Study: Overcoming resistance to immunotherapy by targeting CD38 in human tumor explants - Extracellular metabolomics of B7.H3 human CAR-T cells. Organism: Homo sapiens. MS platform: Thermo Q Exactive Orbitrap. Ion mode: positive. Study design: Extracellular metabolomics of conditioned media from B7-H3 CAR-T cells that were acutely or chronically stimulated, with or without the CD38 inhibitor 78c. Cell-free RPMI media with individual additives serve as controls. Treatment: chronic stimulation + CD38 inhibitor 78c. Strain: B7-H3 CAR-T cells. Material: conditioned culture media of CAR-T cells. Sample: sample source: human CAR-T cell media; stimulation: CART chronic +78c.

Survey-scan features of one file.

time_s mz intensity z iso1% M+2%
312 313.092 3.3e6 - - -
312 414.121 2.2e6 - - -
312 201.087 2.0e6 - - -
312 151.087 9.1e5 - - -
312 214.072 8.9e5 - - -
312 138.055 8.3e5 - - -
312 329.093 8.0e5 - - -
312 102.055 7.1e5 - - -
312 317.140 4.8e5 - - -
312 214.144 4.8e5 - - -
312 139.053 4.7e5 - - -
312 137.056 4.0e5 - - -
312 279.051 3.7e5 - - -
313 195.077 1.8e6 - - -
313 123.081 9.9e5 - - -
313 139.050 8.8e5 - - -
313 510.227 7.4e5 - - -
313 278.149 6.8e5 - - -
313 511.138 6.3e5 - - -
313 314.107 5.8e5 - - -
313 145.048 5.7e5 - - -
313 294.141 5.2e5 - - -
313 126.060 4.4e5 - - -
313 207.072 4.3e5 - - -
313 201.074 4.2e5 - - -
313 312.095 4.0e5 - - -
313 89.071 4.0e5 - - -
313 137.064 3.8e5 - - -
313 211.071 3.3e5 - - -
315 209.118 3.6e6 - - -
315 192.092 2.0e6 - - -
315 273.084 1.1e6 - - -
315 315.103 1.1e6 - - -
315 240.109 8.3e5 - - -
315 137.088 6.2e5 - - -
315 158.154 5.9e5 - - -
315 364.136 5.3e5 - - -
315 124.057 5.3e5 - - -
315 282.118 5.0e5 - - -
315 288.092 4.9e5 - - -
315 232.082 4.3e5 - - -
315 340.141 3.6e5 - - -
316 157.067 2.6e6 - - -
316 142.067 2.3e6 1 8 -
316 101.041 2.1e6 - - -
316 127.056 1.9e6 - - -
316 228.098 1.5e6 - - -
316 409.185 1.4e6 - - -
316 175.077 1.2e6 - - -
316 200.055 1.1e6 - - -
316 156.070 6.3e5 - - -
316 178.072 6.3e5 - - -
316 132.066 5.9e5 - - -
316 231.044 5.5e5 - - -
316 308.117 5.4e5 - - -
316 174.081 4.5e5 - - -
316 330.081 4.3e5 - - -
316 186.160 4.3e5 - - -
316 152.071 4.0e5 - - -
317 295.066 3.4e6 1 11 -
317 130.159 2.5e6 - - -
317 292.125 2.3e6 1 11 -
317 410.181 2.0e6 - - -
317 273.125 1.9e6 1 16 -
317 142.050 1.6e6 - - -
317 509.218 1.5e6 - - -
317 262.165 1.3e6 - - -
317 308.155 1.3e6 - - -
317 203.103 1.0e6 - - -
317 100.044 6.8e5 - - -
317 118.067 6.4e5 - - -
317 110.035 5.8e5 - - -
317 130.050 5.3e5 - - -
317 319.043 4.4e5 - - -
317 183.069 4.3e5 - - -
317 310.114 4.2e5 - - -
317 160.025 4.2e5 - - -
317 185.056 4.1e5 - - -
317 513.158 3.5e5 - - -
317 128.082 3.5e5 - - -
317 315.119 3.5e5 - - -
317 392.287 3.2e5 - - -
318 148.097 1.1e6 - - -
318 119.035 8.2e5 - - -
318 283.122 4.2e5 - - -
319 175.002 3.2e6 - - -
319 124.087 1.7e6 - - -
319 124.040 5.4e5 - - -
319 272.129 4.7e5 - - -
319 112.039 4.6e5 - - -
319 302.104 4.5e5 - - -
319 427.160 4.3e5 - - -
319 97.076 3.7e5 - - -
319 101.071 3.4e5 - - -
320 424.216 3.4e6 1 13 -
320 324.182 1.6e6 - - -
320 423.220 1.4e6 - - -
320 266.104 1.1e6 - - -
320 172.097 5.5e5 - - -
320 366.138 4.8e5 - - -
320 287.141 4.4e5 - - -
322 298.114 7.6e5 - - -
322 428.156 7.3e5 1 31 -
322 241.082 6.1e5 - - -
323 132.141 8.6e5 - - -
323 210.080 5.4e5 - - -
323 232.135 3.6e5 - - -
324 291.170 8.5e5 - - -
324 380.172 5.1e5 - - -
324 275.158 4.7e5 - - -
325 527.225 4.1e5 - - -
326 126.066 2.3e6 - - -
326 258.108 1.9e6 - - -
326 86.093 8.7e5 - - -
326 217.097 7.2e5 - - -
326 86.118 6.7e5 - - -
326 437.080 4.1e5 - - -
326 75.031 3.5e5 - - -
327 132.142 2.8e6 - - -
327 132.084 1.4e6 - - -
327 132.092 1.0e6 - - -
327 169.097 9.8e5 - - -
327 244.118 3.9e5 - - -
327 174.089 3.3e5 - - -
327 313.152 3.2e5 - - -
328 86.099 2.6e6 - - -
328 133.108 2.3e6 - - -
328 146.060 8.0e5 - - -
328 343.064 6.0e5 - - -
328 120.045 5.0e5 - - -
328 231.074 4.5e5 - - -
328 287.196 3.8e5 - - -
328 304.084 3.3e5 - - -
330 132.061 2.8e6 - - -
330 102.066 8.0e5 - - -
331 144.102 3.0e6 - - -
331 192.066 2.6e6 - - -
331 136.076 2.2e6 - - -
331 245.150 1.9e6 - - -
331 210.096 1.0e6 - - -
331 172.116 6.0e5 - - -
331 291.081 5.3e5 - - -
331 169.061 3.6e5 - - -
331 371.237 3.5e5 - - -
332 138.116 1.4e6 - - -
332 420.150 7.8e5 - - -
332 212.103 6.6e5 - - -
333 175.119 9.8e5 - - -
333 187.144 4.5e5 - - -
333 180.146 3.2e5 - - -
334 132.062 2.7e6 - - -
334 132.118 1.5e6 - - -
334 269.125 5.0e5 - - -
334 319.116 5.0e5 - - -
335 230.114 9.9e5 - - -
335 197.092 7.4e5 - - -
336 227.086 6.8e5 - - -
336 159.077 3.5e5 - - -
336 417.109 3.2e5 - - -
338 270.145 6.2e5 - - -
340 320.134 1.2e6 - - -
340 132.066 5.0e5 - - -
341 201.168 4.9e5 - - -
341 143.082 4.0e5 - - -
341 329.095 3.9e5 - - -
341 249.108 3.8e5 - - -
342 307.113 1.5e6 - - -
342 157.061 1.4e6 - - -
342 214.091 9.8e5 - - -
342 151.144 6.8e5 - - -
342 129.066 4.2e5 - - -
342 168.077 4.0e5 - - -
342 244.154 3.7e5 - - -
342 200.092 3.7e5 - - -
343 125.071 2.8e6 1 9 -
343 277.066 1.1e6 - - -
343 199.089 9.3e5 - - -
343 163.071 5.8e5 - - -
343 358.198 4.3e5 - - -
343 687.214 4.2e5 - - -
343 198.113 3.8e5 - - -
343 142.087 3.3e5 - - -
343 201.087 3.2e5 - - -
344 271.110 1.3e6 1 15 -
344 289.055 1.0e6 - - -
344 313.115 8.1e5 - - -
344 186.076 6.8e5 - - -
344 215.066 6.4e5 - - -
344 290.123 3.5e5 - - -
344 276.069 3.4e5 - - -
344 392.172 3.3e5 - - -
344 174.076 3.3e5 - - -
344 240.143 3.3e5 - - -
344 216.123 3.2e5 - - -
346 83.060 3.8e6 - - -
346 123.055 2.5e6 - - -
346 370.234 1.5e6 - - -
346 158.081 1.5e6 - - -
346 202.119 1.4e6 1 11 52
346 194.085 1.4e6 1 16 -
